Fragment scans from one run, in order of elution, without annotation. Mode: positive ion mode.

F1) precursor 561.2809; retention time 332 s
- 142.9369 (9999),
- 561.2847 (1460),
- 441.3304 (1040),
- 160.9463 (635),
- 144.9361 (503),
- 148.0009 (337),
- 235.1612 (229),
- 383.3311 (229),
- 256.1983 (225),
- 147.1174 (216),
- 540.2589 (216),
- 282.2810 (211),
- 239.0581 (189),
- 442.3489 (189)

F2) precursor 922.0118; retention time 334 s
- 922.0031 (9999),
- 282.2777 (2527),
- 283.2881 (758),
- 282.2101 (458),
- 406.3306 (441),
- 561.2597 (375),
- 442.3314 (352),
- 561.2177 (286),
- 510.2127 (258),
- 562.2927 (252),
- 408.1763 (243),
- 238.9221 (240),
- 301.2193 (240),
- 187.0995 (229)

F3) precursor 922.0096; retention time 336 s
- 922.0175 (9999),
- 282.2784 (1767),
- 282.2453 (571),
- 383.3252 (566),
- 282.2289 (484),
- 283.2847 (428),
- 495.2132 (392),
- 436.3823 (383),
- 528.2717 (373),
- 789.9943 (308),
- 441.3278 (273),
- 211.1908 (261),
- 677.9659 (254),
- 415.2752 (242)

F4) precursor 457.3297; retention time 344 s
- 145.1039 (9999),
- 313.2679 (4917),
- 279.1217 (4807),
- 417.9185 (4585),
- 133.0992 (4364),
- 294.2119 (4364),
- 184.0795 (4142),
- 223.9974 (3814),
- 252.1848 (3703)

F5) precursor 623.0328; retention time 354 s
- 540.0051 (9999),
- 623.0334 (8750),
- 477.9881 (3937),
- 558.0120 (2920),
- 393.9700 (2547),
- 455.9845 (2069),
- 475.9977 (2018),
- 415.9698 (1536),
- 413.9756 (1484),
- 331.9514 (1297),
- 541.0029 (1169),
- 351.9608 (1135),
- 125.9896 (645),
- 457.9825 (641)

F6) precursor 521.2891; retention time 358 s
- 184.0714 (9999),
- 423.3214 (9999),
- 441.3352 (4123),
- 424.3231 (3242),
- 148.0036 (3144),
- 486.2659 (2578),
- 441.2894 (1929),
- 425.3329 (1754),
- 442.3377 (1300),
- 504.2713 (929),
- 443.3503 (915),
- 134.0239 (853),
- 133.1063 (825),
- 366.3189 (790)

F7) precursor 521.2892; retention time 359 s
- 423.3207 (9999),
- 184.0705 (9550),
- 441.3269 (4277),
- 148.0020 (4262),
- 486.2611 (2832),
- 424.3265 (2820),
- 425.3194 (2093),
- 442.3289 (1634),
- 185.0715 (1078),
- 241.1829 (1078),
- 406.3068 (1001),
- 149.1332 (831),
- 255.2129 (825),
- 133.1029 (740)

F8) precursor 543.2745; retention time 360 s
- 142.9361 (9999),
- 543.2679 (1750),
- 423.3108 (653),
- 160.9492 (547),
- 149.1331 (532),
- 506.3571 (425),
- 540.2426 (425),
- 277.1843 (392),
- 119.0331 (382),
- 351.1179 (372),
- 424.3369 (372),
- 421.4242 (358),
- 216.9690 (353),
- 253.1866 (348)

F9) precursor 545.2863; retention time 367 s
- 142.9371 (9999),
- 545.2879 (5248),
- 144.9321 (360),
- 160.9467 (289),
- 104.1039 (203),
- 184.0650 (183),
- 254.2046 (162),
- 160.9150 (147),
- 215.1839 (147),
- 275.1795 (137),
- 184.0055 (125),
- 292.8563 (119),
- 543.3669 (117),
- 255.2104 (116)

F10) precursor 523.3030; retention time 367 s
- 184.0742 (9999),
- 425.3350 (5400),
- 443.3506 (5371),
- 407.3254 (3850),
- 148.0006 (2556),
- 486.2647 (2225),
- 444.3543 (1560),
- 426.3401 (1372),
- 104.1049 (1078),
- 408.3334 (890),
- 185.0780 (857),
- 408.2137 (563),
- 367.3354 (551),
- 361.2531 (539)

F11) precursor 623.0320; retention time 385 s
- 623.0330 (9999),
- 540.0045 (9316),
- 477.9886 (4736),
- 558.0181 (3891),
- 455.9895 (2504),
- 393.9685 (2007),
- 475.9941 (1819),
- 413.9752 (1334),
- 415.9720 (1227),
- 541.0123 (1162),
- 331.9555 (1122),
- 351.9560 (971),
- 289.9438 (711),
- 125.9911 (622)

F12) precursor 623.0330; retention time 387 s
- 540.0044 (9999),
- 623.0327 (8708),
- 477.9915 (3527),
- 558.0153 (2849),
- 393.9685 (2362),
- 475.9944 (2307),
- 455.9833 (2209),
- 413.9753 (1851),
- 331.9574 (1439),
- 415.9717 (1437),
- 541.0061 (1390),
- 289.9460 (797),
- 478.9837 (743),
- 395.9612 (738)

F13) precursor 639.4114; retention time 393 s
- 639.4044 (9999),
- 142.9362 (1278),
- 184.0751 (868),
- 311.2628 (655),
- 122.0579 (632),
- 523.2445 (608),
- 220.0924 (600),
- 554.2408 (600),
- 313.2199 (592),
- 524.2460 (568),
- 148.0560 (545),
- 523.2057 (545),
- 152.1435 (537),
- 443.3246 (537)

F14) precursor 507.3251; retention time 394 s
- 507.3273 (9999),
- 184.0702 (2097),
- 196.9151 (804),
- 127.0317 (684),
- 505.3646 (684),
- 223.0257 (601),
- 165.0621 (586),
- 488.2855 (586),
- 111.1199 (526),
- 412.3095 (526),
- 171.0571 (511),
- 166.0582 (504)

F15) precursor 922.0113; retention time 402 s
- 922.0157 (9999),
- 301.1452 (2082),
- 725.5363 (616),
- 789.9542 (486),
- 434.2194 (477),
- 302.1486 (472),
- 216.9159 (396),
- 380.9614 (391),
- 790.0229 (373),
- 486.2636 (333),
- 242.0784 (324),
- 126.1263 (315),
- 580.8000 (310),
- 677.9261 (310)

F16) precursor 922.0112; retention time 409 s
- 922.0181 (9999),
- 301.1409 (1988),
- 302.1466 (757),
- 789.9899 (653),
- 725.5270 (493),
- 158.9761 (483),
- 302.1244 (464),
- 303.2347 (419),
- 677.9839 (419),
- 442.7496 (364),
- 438.8080 (349),
- 218.9079 (344),
- 114.0633 (334),
- 140.0719 (334)

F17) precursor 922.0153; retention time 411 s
- 922.0110 (9999),
- 301.1359 (1119),
- 790.0179 (651),
- 302.1358 (498),
- 666.4790 (431),
- 369.0216 (380),
- 226.9449 (372),
- 303.1431 (372),
- 338.8460 (334),
- 192.0570 (325),
- 542.4863 (325),
- 854.3354 (308),
- 282.8033 (296),
- 380.7737 (296)

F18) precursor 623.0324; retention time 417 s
- 540.0040 (9999),
- 623.0338 (9445),
- 477.9891 (4616),
- 558.0147 (3525),
- 393.9721 (3088),
- 475.9924 (2553),
- 455.9899 (2492),
- 413.9728 (2031),
- 415.9691 (1724),
- 541.0135 (1214),
- 331.9572 (1026),
- 351.9590 (996),
- 457.9858 (919),
- 289.9388 (900)

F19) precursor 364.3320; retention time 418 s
- 364.3312 (9999),
- 139.0747 (1216),
- 126.0659 (657),
- 294.3125 (425),
- 126.0482 (344),
- 140.0504 (329),
- 184.0691 (307),
- 336.3273 (257),
- 138.0658 (247),
- 112.0866 (200),
- 297.1062 (193),
- 251.0203 (188),
- 264.2780 (188),
- 210.8490 (180)

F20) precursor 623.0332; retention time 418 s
- 540.0062 (9999),
- 623.0350 (9763),
- 477.9892 (4374),
- 558.0126 (3323),
- 393.9711 (2874),
- 475.9927 (2645),
- 413.9741 (2494),
- 415.9738 (2043),
- 455.9863 (1981),
- 331.9523 (1509),
- 541.0127 (1188),
- 353.9570 (969),
- 351.9601 (917),
- 289.9420 (874)

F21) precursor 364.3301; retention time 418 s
- 364.3303 (9999),
- 126.0652 (1415),
- 139.0750 (790),
- 294.3078 (601),
- 140.0821 (401),
- 299.1356 (348),
- 184.0647 (307),
- 299.1143 (286),
- 124.0545 (254),
- 294.2843 (242),
- 362.3120 (230),
- 139.0317 (224),
- 336.3386 (209),
- 114.9858 (206)

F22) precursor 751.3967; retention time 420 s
- 199.0220 (9999),
- 200.0233 (1621),
- 575.3546 (1576),
- 184.0711 (1560),
- 181.0094 (1167),
- 198.9885 (801),
- 571.5352 (734),
- 217.0286 (714),
- 576.3539 (576),
- 164.9247 (536),
- 185.0687 (500),
- 146.9786 (438),
- 692.5038 (433),
- 577.3519 (408)

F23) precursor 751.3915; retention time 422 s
- 199.0211 (9999),
- 184.0717 (3064),
- 575.3555 (1949),
- 146.9808 (1398),
- 576.3627 (1070),
- 185.0618 (917),
- 181.0155 (906),
- 200.0248 (906),
- 147.1190 (885),
- 198.9777 (825),
- 751.4016 (699),
- 180.9694 (617),
- 613.5375 (557),
- 694.5375 (546)

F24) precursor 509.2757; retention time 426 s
- 509.2769 (9999),
- 453.2194 (1645),
- 184.0710 (931),
- 164.9214 (826),
- 149.0084 (658),
- 102.0557 (610),
- 167.0133 (594),
- 139.0784 (546)

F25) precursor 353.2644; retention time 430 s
- 184.0742 (9999),
- 264.2652 (4585),
- 265.2703 (1338),
- 124.9982 (1045),
- 185.0647 (439),
- 256.2617 (411),
- 121.0998 (300),
- 266.2583 (268),
- 149.0094 (240)

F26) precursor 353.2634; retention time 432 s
- 184.0723 (9999),
- 264.2689 (2578),
- 124.9990 (1443),
- 265.2719 (1059),
- 186.0768 (270),
- 185.0774 (255),
- 98.9800 (239),
- 351.2837 (233),
- 200.0206 (229),
- 97.0424 (217)

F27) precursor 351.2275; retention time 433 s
- 184.0718 (9999),
- 264.2694 (7182),
- 265.2693 (2065),
- 185.0727 (762),
- 264.2264 (682),
- 98.9797 (510),
- 124.9970 (505),
- 257.1891 (386),
- 186.0646 (332),
- 325.0760 (306)

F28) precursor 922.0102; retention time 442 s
- 922.0168 (9999),
- 301.1252 (923),
- 666.4679 (865),
- 382.2834 (602),
- 146.9870 (538),
- 725.5784 (473),
- 450.2936 (462),
- 790.0056 (444),
- 590.0648 (438),
- 301.0744 (427),
- 349.2231 (409),
- 253.1370 (392)

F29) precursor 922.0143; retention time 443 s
- 922.0101 (9999),
- 301.1410 (1099),
- 226.9355 (835),
- 806.4885 (679),
- 725.5568 (566),
- 134.9981 (533),
- 726.5588 (482),
- 776.5981 (443),
- 577.5244 (437),
- 175.0436 (415),
- 426.2545 (410),
- 227.0490 (398),
- 318.7764 (398),
- 282.2726 (387)

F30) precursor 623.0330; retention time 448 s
- 540.0082 (9999),
- 623.0312 (7686),
- 477.9909 (3463),
- 558.0176 (3416),
- 393.9694 (3032),
- 475.9931 (2577),
- 455.9884 (2460),
- 413.9757 (1738),
- 415.9693 (1727),
- 331.9515 (1346),
- 541.0093 (1270),
- 351.9589 (1244),
- 289.9413 (849),
- 125.9913 (809)

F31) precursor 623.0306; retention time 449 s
- 540.0064 (9999),
- 623.0292 (9287),
- 477.9867 (3910),
- 558.0136 (3906),
- 393.9716 (2891),
- 475.9941 (2808),
- 455.9841 (2301),
- 413.9766 (1842),
- 331.9490 (1661),
- 415.9763 (1416),
- 541.0109 (1339),
- 351.9607 (1251),
- 478.9937 (958),
- 333.9458 (909)

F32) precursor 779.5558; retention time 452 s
- 146.9819 (9999),
- 184.0717 (5170),
- 599.4976 (4792),
- 723.4908 (3029),
- 577.5231 (2517),
- 600.4910 (1199),
- 666.4561 (953),
- 724.4984 (866),
- 578.5191 (835),
- 441.2299 (804),
- 301.2084 (727),
- 639.5696 (707),
- 486.2596 (651),
- 467.2386 (626)

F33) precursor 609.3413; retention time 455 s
- 609.3423 (9999),
- 200.9432 (1235),
- 283.2503 (960),
- 283.2710 (818),
- 270.9448 (595),
- 607.3175 (580),
- 292.9922 (550),
- 184.0227 (528),
- 103.0408 (521),
- 226.9464 (513)

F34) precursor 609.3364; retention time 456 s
- 609.3385 (9999),
- 283.2658 (1055),
- 200.9511 (811),
- 607.3315 (679),
- 135.0076 (640),
- 200.9305 (627),
- 283.2385 (482),
- 166.0847 (468),
- 309.2434 (468),
- 227.9581 (442)

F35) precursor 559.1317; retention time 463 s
- 559.1332 (9999),
- 158.9624 (1006),
- 195.0833 (674),
- 125.0045 (642),
- 326.0843 (642),
- 381.2440 (578),
- 206.0911 (570),
- 337.2405 (555),
- 357.0400 (555),
- 351.3057 (539)

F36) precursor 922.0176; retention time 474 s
- 922.0108 (9999),
- 723.4845 (1211),
- 226.9541 (1196),
- 782.5770 (921),
- 810.6049 (805),
- 146.9838 (689),
- 654.6152 (689),
- 783.5366 (638),
- 723.4184 (609),
- 725.6005 (580),
- 789.9988 (565),
- 378.9093 (558),
- 526.2585 (522),
- 172.0393 (507)

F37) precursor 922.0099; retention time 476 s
- 922.0095 (9999),
- 226.9520 (1280),
- 146.9806 (1000),
- 723.5109 (993),
- 789.9990 (952),
- 324.9965 (842),
- 782.5958 (829),
- 806.5048 (808),
- 336.9317 (767),
- 135.0062 (753),
- 378.9268 (630),
- 810.5762 (568),
- 838.6340 (555),
- 783.5078 (548)

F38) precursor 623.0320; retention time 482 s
- 623.0300 (9999),
- 539.9993 (9207),
- 393.9705 (3373),
- 477.9835 (3373),
- 558.0134 (3343),
- 475.9975 (3016),
- 455.9865 (2379),
- 415.9688 (1805),
- 541.0085 (1753),
- 413.9755 (1441),
- 331.9509 (1128),
- 351.9640 (1120),
- 289.9305 (909),
- 248.9796 (801)

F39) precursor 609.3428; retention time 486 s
- 609.3447 (9999),
- 200.9479 (3549),
- 283.2662 (2922),
- 329.2302 (791),
- 283.2267 (691),
- 607.4217 (620),
- 137.0668 (577),
- 222.0577 (542),
- 159.9484 (499),
- 591.3346 (485),
- 607.3358 (478)

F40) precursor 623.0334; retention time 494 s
- 540.0048 (9999),
- 623.0295 (8292),
- 477.9840 (4271),
- 558.0169 (3732),
- 475.9916 (2638),
- 393.9702 (2604),
- 455.9890 (1917),
- 331.9515 (1465),
- 541.0056 (1442),
- 415.9720 (1410),
- 413.9759 (1259),
- 457.9785 (924),
- 351.9584 (723),
- 373.9617 (630)

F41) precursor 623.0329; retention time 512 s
- 540.0077 (9999),
- 623.0361 (7611),
- 477.9845 (3987),
- 393.9703 (3254),
- 558.0176 (3217),
- 475.9955 (2361),
- 455.9884 (2262),
- 540.9996 (1683),
- 331.9525 (1451),
- 413.9697 (1336),
- 415.9572 (1153),
- 478.9846 (897),
- 351.9587 (811),
- 216.9278 (718)

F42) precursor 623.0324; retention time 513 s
- 540.0066 (9999),
- 623.0287 (8724),
- 477.9885 (4319),
- 475.9977 (2947),
- 455.9859 (2835),
- 558.0107 (2781),
- 393.9708 (2704),
- 413.9743 (2086),
- 415.9705 (1755),
- 393.9428 (1426),
- 541.0007 (1219),
- 290.9254 (1196),
- 289.9406 (1193),
- 331.9538 (1080)

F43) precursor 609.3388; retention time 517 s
- 609.3315 (9999),
- 200.9501 (7343),
- 283.2477 (2551),
- 336.9281 (1134),
- 216.9250 (1070),
- 135.0077 (1042),
- 226.9520 (801),
- 607.2600 (773),
- 544.2626 (765),
- 176.0616 (730),
- 331.2041 (630),
- 272.0137 (574),
- 190.9303 (496)

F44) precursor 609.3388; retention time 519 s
- 609.3334 (9999),
- 200.9513 (3796),
- 493.3426 (2602),
- 283.2585 (2481),
- 327.2476 (1553),
- 200.9249 (1078),
- 140.0588 (908),
- 216.9229 (834),
- 349.2385 (773),
- 336.8921 (732),
- 134.9953 (698),
- 336.9264 (698),
- 226.9493 (678),
- 210.8802 (630)

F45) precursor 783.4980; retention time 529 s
- 184.0720 (9999),
- 146.9820 (3632),
- 486.2643 (3401),
- 526.2516 (3327),
- 148.0018 (1885),
- 783.4969 (1758),
- 599.4980 (1056),
- 487.2705 (831),
- 527.2474 (807),
- 723.4988 (803),
- 185.0736 (769),
- 486.1912 (745),
- 216.9153 (705),
- 577.5226 (619)

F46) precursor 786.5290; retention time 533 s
- 184.0728 (9999),
- 486.2655 (1583),
- 148.0037 (1110),
- 504.2686 (449),
- 526.2595 (441),
- 487.2581 (414),
- 185.0723 (380),
- 786.5396 (283),
- 146.9821 (279),
- 527.2681 (254),
- 124.9991 (190),
- 488.2589 (177),
- 783.5117 (157),
- 661.5072 (148)

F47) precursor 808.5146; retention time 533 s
- 526.2593 (9999),
- 808.5156 (9672),
- 146.9809 (5981),
- 184.0739 (5893),
- 527.2591 (2448),
- 627.5397 (1786),
- 751.5269 (1688),
- 605.5613 (1463),
- 216.9207 (1074),
- 528.2648 (897),
- 526.1531 (881),
- 628.5162 (840),
- 469.3757 (712),
- 606.5632 (704)

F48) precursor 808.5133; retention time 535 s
- 526.2565 (9999),
- 808.5151 (9809),
- 184.0717 (7284),
- 146.9825 (4299),
- 527.2566 (3217),
- 216.9232 (2802),
- 627.5291 (2136),
- 528.2668 (1183),
- 751.5167 (1183),
- 226.9478 (1178),
- 605.5491 (1142),
- 625.5174 (990),
- 265.2463 (985),
- 751.4280 (806)

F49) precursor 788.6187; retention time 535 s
- 184.0714 (9999),
- 486.2610 (1933),
- 148.0040 (1116),
- 185.0754 (720),
- 487.2641 (680),
- 186.0755 (324),
- 504.2695 (281),
- 226.9523 (275),
- 786.5358 (220),
- 661.5109 (173),
- 505.2677 (154),
- 768.5076 (149),
- 788.6146 (149),
- 216.9239 (147)

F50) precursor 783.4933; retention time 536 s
- 184.0732 (9999),
- 486.2576 (7206),
- 148.0019 (4311),
- 526.2507 (3903),
- 146.9827 (2812),
- 783.5012 (1835),
- 527.2582 (1691),
- 487.2690 (1341),
- 723.4880 (1241),
- 577.5203 (1009),
- 661.5145 (908),
- 504.2780 (890),
- 599.4982 (871),
- 599.4577 (737)

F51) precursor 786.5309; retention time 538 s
- 184.0725 (9999),
- 486.2620 (2883),
- 148.0027 (1909),
- 487.2614 (578),
- 504.2694 (419),
- 185.0780 (389),
- 526.2580 (363),
- 488.2613 (310),
- 784.4990 (266),
- 782.5015 (262),
- 783.5268 (257),
- 216.9235 (251),
- 769.5335 (233),
- 185.0506 (228)

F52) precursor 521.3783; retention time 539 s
- 521.3768 (9999),
- 355.2802 (7084),
- 327.2518 (4394),
- 377.2663 (2259),
- 127.1102 (2257),
- 349.2279 (1979),
- 155.1423 (1848),
- 356.2876 (1774),
- 378.2593 (1470),
- 328.2469 (1081),
- 350.2415 (961),
- 109.0950 (556),
- 327.1857 (514),
- 95.0879 (357)

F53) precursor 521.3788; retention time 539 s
- 521.3815 (9999),
- 355.2819 (8188),
- 327.2518 (5234),
- 127.1103 (3879),
- 377.2596 (3681),
- 155.1441 (2130),
- 356.2883 (2106),
- 349.2293 (1620),
- 328.2556 (1151),
- 109.1016 (752),
- 378.2617 (752),
- 128.1144 (621),
- 327.1880 (433),
- 329.2582 (425)

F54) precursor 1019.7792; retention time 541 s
- 521.3797 (9999),
- 522.3860 (2156),
- 216.9209 (1387),
- 352.8939 (946),
- 355.2923 (770),
- 356.2956 (759),
- 377.2560 (743),
- 392.8022 (649),
- 158.9538 (627),
- 226.9492 (555),
- 523.3956 (555),
- 782.5073 (555),
- 378.2697 (550),
- 350.2119 (478)

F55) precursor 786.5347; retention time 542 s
- 184.0726 (9999),
- 486.2602 (4333),
- 148.0028 (2649),
- 487.2689 (1158),
- 526.2565 (722),
- 786.5375 (591),
- 783.1900 (580),
- 504.2762 (522),
- 185.0724 (445),
- 784.1891 (429),
- 488.2546 (414),
- 661.4907 (330),
- 527.2594 (312),
- 146.9778 (310)

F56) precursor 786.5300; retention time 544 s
- 184.0730 (9999),
- 486.2651 (3586),
- 148.0027 (2968),
- 487.2773 (1069),
- 504.2763 (593),
- 488.2734 (571),
- 527.2609 (567),
- 185.0782 (491),
- 526.2565 (439),
- 783.5184 (375),
- 226.9487 (364),
- 216.9114 (327),
- 146.9778 (301),
- 486.1681 (277)

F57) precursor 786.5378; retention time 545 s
- 184.0729 (9999),
- 486.2641 (4023),
- 148.0018 (3264),
- 504.2723 (799),
- 185.0785 (640),
- 487.2637 (574),
- 488.2695 (521),
- 526.2535 (467),
- 661.5233 (453),
- 216.9214 (443),
- 782.5063 (443),
- 146.9807 (427),
- 786.5393 (419),
- 783.5023 (391)

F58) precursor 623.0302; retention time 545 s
- 623.0315 (9999),
- 540.0085 (8561),
- 477.9894 (3749),
- 393.9718 (3464),
- 557.9993 (2713),
- 226.9511 (2607),
- 216.9242 (2248),
- 415.9680 (1770),
- 331.9518 (1764),
- 475.9890 (1748),
- 158.9601 (1721),
- 413.9783 (1598),
- 289.9473 (1577),
- 413.9662 (1459)

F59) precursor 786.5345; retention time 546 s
- 184.0721 (9999),
- 486.2645 (4382),
- 148.0024 (3454),
- 487.2652 (1692),
- 185.0774 (857),
- 527.2604 (656),
- 526.2532 (652),
- 504.2684 (601),
- 488.2730 (529),
- 146.9815 (500),
- 578.5213 (463),
- 661.5219 (413),
- 768.5186 (402),
- 599.5112 (364)

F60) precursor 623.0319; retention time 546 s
- 540.0049 (9999),
- 623.0291 (8478),
- 475.9933 (4457),
- 455.9867 (3730),
- 558.0228 (3318),
- 477.9828 (3080),
- 226.9485 (2430),
- 216.9231 (2234),
- 413.9725 (2181),
- 393.9738 (1821),
- 541.0059 (1607),
- 331.9496 (1584),
- 415.9637 (1474),
- 289.9118 (1358)

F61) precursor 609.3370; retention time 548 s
- 609.3443 (9999),
- 200.9528 (7729),
- 218.9169 (3469),
- 283.2641 (2868),
- 216.9200 (1710),
- 206.8965 (1023),
- 276.8770 (959),
- 198.8533 (847),
- 134.9997 (727),
- 606.3918 (727),
- 171.1195 (671),
- 208.8848 (655),
- 336.9225 (648),
- 230.0875 (640)

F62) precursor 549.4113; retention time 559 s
- 549.4148 (9999),
- 355.2851 (8388),
- 383.3113 (4638),
- 155.1437 (4045),
- 216.9220 (3530),
- 377.2672 (2834),
- 356.2857 (2732),
- 127.1097 (1810),
- 158.9648 (1182),
- 226.9479 (1141),
- 405.3033 (1110),
- 218.9099 (1069),
- 158.9502 (823),
- 148.9336 (762)

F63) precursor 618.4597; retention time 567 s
- 560.4946 (9999),
- 561.4946 (3364),
- 540.0086 (2568),
- 475.9857 (1061),
- 216.9188 (1011),
- 477.9887 (880),
- 455.9742 (846),
- 562.5136 (817),
- 218.9216 (737),
- 226.9521 (707),
- 457.9813 (657),
- 415.9643 (556),
- 289.9369 (530),
- 250.9150 (509)

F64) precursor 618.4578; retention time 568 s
- 560.4933 (9999),
- 540.0037 (7504),
- 216.9194 (3508),
- 226.9506 (3051),
- 561.5102 (3003),
- 558.0132 (2403),
- 218.9162 (2281),
- 393.9494 (2180),
- 560.4235 (2018),
- 455.9872 (1886),
- 158.9619 (1846),
- 477.9914 (1714),
- 539.9023 (1664),
- 561.4620 (1471)

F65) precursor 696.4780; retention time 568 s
- 560.5009 (9999),
- 226.9501 (3220),
- 561.4960 (3066),
- 218.9204 (2036),
- 216.9184 (1739),
- 562.4928 (767),
- 200.9501 (740),
- 227.9513 (735),
- 569.4016 (735),
- 561.4241 (635),
- 158.9659 (566),
- 228.9649 (545),
- 352.8995 (539),
- 569.3790 (529)

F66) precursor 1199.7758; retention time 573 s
- 1199.7770 (9999),
- 226.9532 (1894),
- 227.9592 (687),
- 1197.7511 (637),
- 158.9655 (604),
- 216.9118 (554),
- 176.0737 (516),
- 808.5112 (483),
- 734.7138 (467),
- 264.8419 (439),
- 382.7504 (423),
- 1097.6576 (406),
- 702.6302 (390),
- 248.9568 (379)

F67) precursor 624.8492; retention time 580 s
- 622.0353 (9999),
- 226.9527 (4328),
- 216.9245 (2812),
- 623.0396 (2331),
- 158.9649 (1997),
- 539.9971 (1446),
- 477.9884 (1096),
- 218.9173 (916),
- 558.0134 (876),
- 393.9708 (801),
- 541.0082 (676),
- 455.9901 (539),
- 475.9836 (527),
- 455.9595 (484)

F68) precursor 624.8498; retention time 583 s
- 622.0292 (9999),
- 226.9526 (3081),
- 216.9243 (2306),
- 540.0047 (1654),
- 623.0352 (1295),
- 158.9586 (1117),
- 558.0159 (886),
- 541.0072 (699),
- 200.9520 (606),
- 477.9860 (541),
- 621.8823 (494),
- 393.9664 (469),
- 218.9212 (459),
- 331.9524 (412)

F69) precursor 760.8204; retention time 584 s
- 226.9502 (9999),
- 216.9202 (6386),
- 184.0725 (2418),
- 218.9171 (2347),
- 352.8921 (1835),
- 158.9643 (1366),
- 200.9530 (992),
- 420.8782 (962),
- 362.9287 (698),
- 354.8957 (643),
- 185.0737 (628),
- 284.9073 (568),
- 206.8870 (553),
- 226.8905 (478)

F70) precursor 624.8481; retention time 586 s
- 622.0293 (9999),
- 216.9211 (4426),
- 226.9492 (4074),
- 158.9631 (2556),
- 539.9991 (2220),
- 623.0323 (2198),
- 475.9885 (923),
- 477.9924 (894),
- 621.8729 (785),
- 218.9165 (679),
- 413.9731 (608),
- 395.9589 (551),
- 455.9879 (516),
- 393.9563 (495)

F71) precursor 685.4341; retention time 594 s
- 685.4337 (9999),
- 216.9220 (59)

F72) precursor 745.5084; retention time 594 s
- 685.4360 (9999),
- 686.4494 (4675),
- 200.9480 (2715),
- 226.9442 (2311),
- 336.9341 (1339),
- 135.0024 (1182),
- 184.0723 (1077),
- 216.9158 (1039),
- 218.9172 (1032),
- 336.8989 (965),
- 208.8902 (793),
- 687.4472 (770),
- 686.3326 (673),
- 124.0704 (651)

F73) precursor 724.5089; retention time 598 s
- 685.4321 (9999),
- 588.5289 (6562),
- 686.4363 (3779),
- 589.5303 (2690),
- 590.5296 (617),
- 687.4210 (384),
- 226.9375 (278),
- 686.3141 (275),
- 685.1785 (178),
- 591.5384 (116),
- 722.5693 (115),
- 684.9926 (114),
- 270.9686 (105)

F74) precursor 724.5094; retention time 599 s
- 685.4391 (9999),
- 588.5329 (4606),
- 686.4375 (3867),
- 589.5334 (2302),
- 685.2802 (725),
- 687.4486 (451),
- 158.9668 (433),
- 590.5135 (415),
- 216.9152 (357),
- 685.2295 (277),
- 687.3815 (260),
- 200.9558 (247),
- 135.0019 (191),
- 686.2958 (188)

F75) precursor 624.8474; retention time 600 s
- 622.0283 (9999),
- 226.9501 (6210),
- 216.9205 (3720),
- 158.9667 (2484),
- 623.0361 (2376),
- 540.0035 (1249),
- 218.9120 (792),
- 476.0004 (651),
- 477.9775 (583),
- 200.9552 (495),
- 413.9742 (495),
- 245.9361 (480),
- 352.8877 (472),
- 455.9890 (461)

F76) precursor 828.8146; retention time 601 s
- 226.9496 (9999),
- 216.9200 (6533),
- 352.8957 (2895),
- 226.9085 (1799),
- 420.8696 (1730),
- 218.9160 (1625),
- 294.9432 (1130),
- 284.9068 (909),
- 158.9613 (891),
- 430.9103 (845),
- 227.9600 (612),
- 363.9253 (606),
- 488.8755 (530),
- 359.0091 (507)

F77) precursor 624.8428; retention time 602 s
- 622.0291 (9999),
- 226.9498 (8178),
- 216.9226 (4538),
- 158.9604 (2715),
- 623.0297 (2312),
- 540.0157 (1606),
- 218.9163 (1534),
- 477.9887 (1135),
- 200.9524 (816),
- 476.0008 (714),
- 558.0088 (710),
- 352.9081 (620),
- 218.8854 (603),
- 621.9016 (582)

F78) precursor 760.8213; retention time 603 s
- 226.9516 (9999),
- 216.9203 (6288),
- 158.9629 (2673),
- 218.9190 (2593),
- 184.0725 (1246),
- 352.8831 (1113),
- 176.0667 (1050),
- 362.9223 (1020),
- 294.9380 (1004),
- 284.9062 (920),
- 420.8755 (715),
- 200.9560 (682),
- 226.8906 (627),
- 354.8952 (527)

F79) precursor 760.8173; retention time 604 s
- 226.9497 (9999),
- 216.9212 (4355),
- 158.9645 (2064),
- 218.9146 (1738),
- 352.8881 (1350),
- 420.8828 (840),
- 422.8839 (828),
- 184.0684 (775),
- 362.9219 (558),
- 226.8973 (527),
- 158.9323 (483),
- 292.9505 (475),
- 294.9331 (453),
- 217.0845 (392)

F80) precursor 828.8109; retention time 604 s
- 226.9513 (9999),
- 216.9252 (5205),
- 218.9128 (2553),
- 352.8908 (2480),
- 420.8788 (1798),
- 158.9644 (1378),
- 430.8970 (1305),
- 294.9337 (1146),
- 226.8888 (1008),
- 200.9496 (1001),
- 362.9247 (957),
- 270.9660 (812),
- 344.8463 (718),
- 227.9478 (710)

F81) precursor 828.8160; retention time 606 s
- 226.9496 (9999),
- 216.9240 (5341),
- 158.9665 (2019),
- 352.8955 (1871),
- 362.9211 (1098),
- 420.8837 (1098),
- 294.9390 (950),
- 354.8885 (773),
- 218.9153 (753),
- 559.5156 (556),
- 336.9363 (547),
- 227.9503 (517),
- 135.0050 (512),
- 176.0579 (487)

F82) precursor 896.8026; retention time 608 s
- 226.9538 (9999),
- 352.8979 (2663),
- 216.9229 (2641),
- 420.8823 (2077),
- 294.9311 (1024),
- 420.8416 (952),
- 556.8499 (910),
- 270.9740 (862),
- 490.8677 (850),
- 430.9007 (803),
- 354.8990 (743),
- 362.9052 (611),
- 301.0508 (593),
- 218.9306 (587)

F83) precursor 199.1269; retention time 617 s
- 181.1128 (9999),
- 169.0815 (2353),
- 153.0464 (2153),
- 182.1146 (1250),
- 169.0411 (733),
- 123.0319 (718),
- 171.0755 (640),
- 100.0122 (532),
- 184.1070 (517)

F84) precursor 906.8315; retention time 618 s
- 226.9512 (9999),
- 362.9225 (3928),
- 430.9003 (2876),
- 498.9070 (1586),
- 294.9404 (1087),
- 158.9647 (884),
- 437.1934 (622),
- 331.1874 (568),
- 216.9243 (563),
- 312.0356 (514),
- 193.1228 (484),
- 176.0640 (469),
- 566.8925 (464),
- 161.1247 (385)

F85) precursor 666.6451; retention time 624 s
- 311.2940 (9999),
- 226.9471 (2389),
- 312.3127 (1664),
- 666.6488 (1523),
- 216.9205 (1391),
- 270.9739 (1260),
- 200.9528 (1244),
- 135.0027 (1227),
- 283.2483 (1112),
- 158.9618 (1079),
- 132.9862 (857),
- 325.2130 (742),
- 394.9683 (716),
- 264.2626 (700)

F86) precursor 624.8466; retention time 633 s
- 622.0302 (9999),
- 226.9508 (5092),
- 158.9646 (2868),
- 216.9229 (2263),
- 539.9959 (1739),
- 623.0261 (1592),
- 622.9797 (1515),
- 218.9180 (1380),
- 558.0096 (721),
- 413.9567 (529),
- 264.2591 (515),
- 252.2652 (511),
- 477.9852 (511),
- 621.9293 (502)

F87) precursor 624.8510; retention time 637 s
- 622.0265 (9999),
- 226.9487 (4936),
- 540.0103 (2073),
- 216.9205 (1919),
- 158.9618 (1715),
- 623.0328 (1628),
- 135.0043 (866),
- 622.9709 (799),
- 200.9499 (674),
- 289.9338 (583),
- 475.9918 (575),
- 557.9945 (541),
- 413.9760 (537),
- 415.9640 (529)

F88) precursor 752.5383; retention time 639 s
- 616.5613 (9999),
- 709.3856 (7240),
- 711.3848 (3869),
- 710.3799 (3625),
- 617.5667 (2600),
- 226.9498 (2289),
- 709.3236 (2146),
- 712.3462 (1315),
- 618.5737 (1267),
- 712.3927 (1013),
- 713.4009 (832),
- 617.4615 (733),
- 618.5101 (509),
- 218.9124 (483)

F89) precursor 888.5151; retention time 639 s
- 226.9517 (9999),
- 158.9647 (3427),
- 616.5537 (1142),
- 420.8844 (1006),
- 270.9777 (796),
- 294.9419 (732),
- 216.9211 (615),
- 312.0315 (601),
- 354.8832 (522),
- 272.9741 (464),
- 410.8387 (439),
- 616.4872 (425),
- 343.2148 (415),
- 301.2153 (410)

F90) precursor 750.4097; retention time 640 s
- 709.3819 (9999),
- 711.3798 (5141),
- 710.3823 (4548),
- 712.3848 (1968),
- 616.5561 (1733),
- 226.9519 (850),
- 693.3510 (486),
- 709.1964 (437),
- 216.9255 (428),
- 270.9763 (339),
- 617.5624 (339),
- 712.2880 (300),
- 750.4100 (287),
- 158.9690 (246)

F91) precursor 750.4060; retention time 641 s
- 709.3810 (9999),
- 710.3829 (5014),
- 711.3798 (4682),
- 712.3782 (1454),
- 616.5649 (827),
- 226.9488 (606),
- 709.2346 (547),
- 710.2693 (425),
- 693.3499 (303),
- 713.3884 (297),
- 617.5627 (290),
- 270.9724 (268),
- 694.3652 (251),
- 750.4111 (245)

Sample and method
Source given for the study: animalia
Mass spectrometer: maXis
Preparation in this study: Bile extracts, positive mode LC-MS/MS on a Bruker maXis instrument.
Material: bile
Method: positive mode LC-MS/MS, maXis
Title: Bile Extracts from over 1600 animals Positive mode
